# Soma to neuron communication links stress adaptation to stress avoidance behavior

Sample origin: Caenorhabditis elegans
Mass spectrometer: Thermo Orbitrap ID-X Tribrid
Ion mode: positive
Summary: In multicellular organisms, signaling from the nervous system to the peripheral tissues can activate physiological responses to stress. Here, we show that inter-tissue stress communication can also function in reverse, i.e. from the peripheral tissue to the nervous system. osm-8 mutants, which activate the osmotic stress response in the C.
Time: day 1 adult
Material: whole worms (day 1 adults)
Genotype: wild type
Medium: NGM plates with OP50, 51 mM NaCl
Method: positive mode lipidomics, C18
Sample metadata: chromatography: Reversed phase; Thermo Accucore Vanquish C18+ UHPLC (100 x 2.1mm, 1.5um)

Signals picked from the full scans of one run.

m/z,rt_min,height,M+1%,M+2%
731.666,19.60,4.6e5,-,-
673.613,19.60,4.4e5,-,-
919.678,19.60,3.0e5,60,-
944.761,19.60,2.1e5,-,-
688.660,19.60,1.7e5,-,-
768.706,19.60,1.5e5,-,-
726.676,19.63,2.0e6,49,-
752.676,19.63,1.7e6,56,16
888.765,19.63,1.1e6,61,-
916.796,19.63,1.0e6,-,-
796.754,19.63,9.7e5,-,-
794.723,19.63,9.5e5,54,-
695.595,19.63,4.8e5,-,-
729.600,19.63,4.7e5,38,-
852.765,19.63,4.7e5,61,-
806.687,19.63,1.9e5,-,-
822.745,19.63,1.8e5,-,-
684.613,19.65,2.1e5,-,-
997.802,19.65,1.6e5,-,-
659.634,19.68,2.0e6,55,-
945.694,19.68,7.4e5,69,-
926.780,19.68,5.1e5,-,-
981.766,19.68,4.7e5,53,-
626.608,19.68,3.6e5,-,-
870.755,19.68,2.0e5,-,-
654.640,19.68,1.7e5,-,-
717.687,19.71,1.7e6,49,-
681.616,19.71,1.0e6,-,-
858.694,19.71,7.0e5,47,-
732.723,19.71,5.9e5,74,-
609.582,19.71,2.3e5,-,-
679.680,19.73,4.2e5,-,-
892.796,19.76,1.9e6,74,-
876.765,19.76,1.1e6,64,-
930.811,19.76,1.1e6,-,-
866.781,19.76,1.0e6,52,-
832.739,19.76,7.9e5,65,-
728.655,19.76,5.3e5,-,-
767.616,19.76,4.3e5,54,-
652.624,19.76,4.3e5,44,-
972.858,19.76,2.9e5,-,-
838.748,19.76,2.5e5,-,-
722.703,19.76,2.4e5,-,-
757.683,19.76,1.8e5,-,-
894.744,19.76,1.6e5,-,-
971.846,19.76,1.5e5,-,-
666.676,19.78,1.5e6,46,-
712.645,19.78,9.4e5,52,-
907.678,19.78,8.9e5,-,-
994.785,19.78,8.8e5,80,34
908.681,19.78,8.2e5,-,-
972.801,19.78,7.0e5,75,-
942.812,19.78,6.9e5,66,-
986.817,19.78,4.8e5,-,-
954.811,19.78,3.0e5,88,-
390.285,19.78,2.4e5,-,-
358.259,19.78,2.1e5,-,-
360.274,19.78,1.5e5,-,-
716.655,19.81,2.0e6,51,13
702.676,19.81,1.2e6,48,-
808.739,19.81,9.7e5,54,-
744.687,19.81,6.7e5,65,-
767.695,19.81,5.9e5,32,-
730.707,19.81,4.4e5,-,-
773.758,19.81,3.6e5,-,-
464.373,19.81,3.5e5,-,-
1010.815,19.81,3.4e5,67,-
743.616,19.81,2.2e5,-,-
801.753,19.81,2.1e5,-,-
502.337,19.81,2.1e5,-,-
820.703,19.81,2.1e5,45,-
939.784,19.81,1.5e5,-,-
748.718,19.83,1.7e6,53,14
706.671,19.83,1.6e6,50,13
878.780,19.83,1.2e6,60,-
762.733,19.83,7.4e5,48,-
661.613,19.83,6.5e5,45,-
786.733,19.83,5.6e5,56,-
650.644,19.83,5.5e5,-,-
708.723,19.83,5.2e5,-,-
720.723,19.83,5.1e5,-,-
940.796,19.83,4.3e5,60,-
704.655,19.83,3.5e5,51,-
786.769,19.83,3.2e5,-,-
952.797,19.83,2.1e5,86,-
960.800,19.83,1.7e5,-,-
755.616,19.86,1.0e6,52,-
920.758,19.86,2.5e5,-,-
895.678,19.86,2.2e5,61,-
859.758,19.86,2.1e5,-,-
793.631,19.86,1.8e5,-,-
872.710,19.86,1.6e5,-,-
880.795,19.88,8.1e5,63,24
921.694,19.88,3.3e5,89,-
819.647,19.88,1.8e5,-,-
890.780,19.91,1.8e6,59,-
846.754,19.91,1.4e6,60,-
916.796,19.91,1.4e6,-,-
956.827,19.91,6.7e5,78,-
806.716,19.91,6.3e5,-,-
781.632,19.91,4.7e5,78,-
836.733,19.91,3.7e5,49,-
987.821,19.91,3.0e5,-,-
984.859,19.91,2.1e5,-,-
987.877,19.91,1.7e5,95,-
844.726,19.91,1.7e5,-,-
946.843,19.93,8.2e5,-,-
923.790,19.93,2.8e5,-,-
882.743,19.93,2.7e5,-,-
857.663,19.93,2.5e5,53,-
954.754,19.96,1.8e6,82,-
998.816,19.96,1.6e6,64,-
649.613,19.96,1.5e6,42,-
750.733,19.96,1.3e6,-,-
812.749,19.96,1.3e6,-,-
933.694,19.96,1.2e6,66,-
727.664,19.96,6.3e5,-,-
948.801,19.96,5.6e5,-,-
624.629,19.96,3.9e5,-,-
908.761,19.96,3.6e5,-,-
982.786,19.96,2.6e5,-,-
1001.833,19.96,1.9e5,-,-
807.647,19.96,1.7e5,-,-
640.624,19.98,8.8e5,-,-
710.702,19.98,7.6e5,49,-
866.779,19.98,7.5e5,56,-
623.597,19.98,5.6e5,-,-
432.296,19.98,4.6e5,34,-
883.678,19.98,3.6e5,74,-
434.311,19.98,2.6e5,-,-
376.269,19.98,2.2e5,-,-
430.280,19.98,2.0e5,-,-
885.773,19.98,1.6e5,-,-
692.692,20.01,2.2e6,50,13
647.634,20.01,2.1e6,58,9
769.632,20.01,5.9e5,66,-
705.687,20.01,5.4e5,45,-
669.616,20.01,3.9e5,-,-
732.686,20.01,1.5e5,-,-
733.682,20.03,2.1e6,-,-
690.676,20.03,1.8e6,41,-
748.719,20.03,1.2e6,-,-
760.754,20.03,7.5e5,40,-
680.691,20.03,4.9e5,-,-
718.706,20.03,3.5e5,-,-
997.804,20.03,2.8e5,-,-
824.733,20.03,2.4e5,-,-
728.691,20.03,2.4e5,-,-
846.666,20.03,2.3e5,-,-
845.663,20.03,2.3e5,-,-
775.773,20.03,1.7e5,-,-
932.827,20.06,2.1e6,65,-
944.827,20.06,8.2e5,60,-
960.859,20.06,7.0e5,66,-
850.749,20.06,5.6e5,67,-
976.888,20.06,2.4e5,-,-
1012.832,20.09,1.4e6,78,-
1026.848,20.09,9.4e5,-,-
947.710,20.09,9.0e5,-,-
917.799,20.09,8.1e5,-,-
983.782,20.09,7.2e5,-,-
881.799,20.09,5.8e5,-,-
962.817,20.09,5.6e5,-,-
462.306,20.09,4.5e5,-,-
896.760,20.09,4.1e5,-,-
446.311,20.09,3.9e5,-,-
751.562,20.09,3.7e5,-,-
256.263,20.09,3.2e5,-,-
986.874,20.09,3.1e5,-,-
886.749,20.09,2.6e5,-,-
1024.830,20.09,2.0e5,-,-
872.681,20.09,1.8e5,-,-
973.861,20.09,1.8e5,-,-
564.374,20.09,1.8e5,-,-
449.294,20.09,1.8e5,-,-
372.238,20.09,1.7e5,-,-
726.661,20.11,1.3e6,-,-
788.749,20.11,1.3e6,56,-
746.702,20.11,9.2e5,51,-
802.764,20.11,7.1e5,44,-
996.802,20.11,4.3e5,-,-
518.333,20.11,3.0e5,-,-
654.640,20.14,1.7e6,-,-
822.755,20.14,1.6e6,46,-
724.718,20.14,1.4e6,45,-
666.640,20.14,1.3e6,-,-
637.613,20.14,9.1e5,-,-
738.734,20.14,7.1e5,-,-
975.821,20.14,5.5e5,-,-
909.694,20.14,5.1e5,56,-
490.337,20.14,3.4e5,-,-
782.714,20.14,3.2e5,-,-
701.644,20.14,3.0e5,-,-
571.461,20.14,2.3e5,-,-
472.327,20.14,1.7e5,-,-
920.827,20.16,1.6e6,74,26
652.660,20.16,7.9e5,-,-
948.858,20.16,5.0e5,67,-
504.353,20.16,2.2e5,-,-
904.796,20.19,2.0e6,63,-
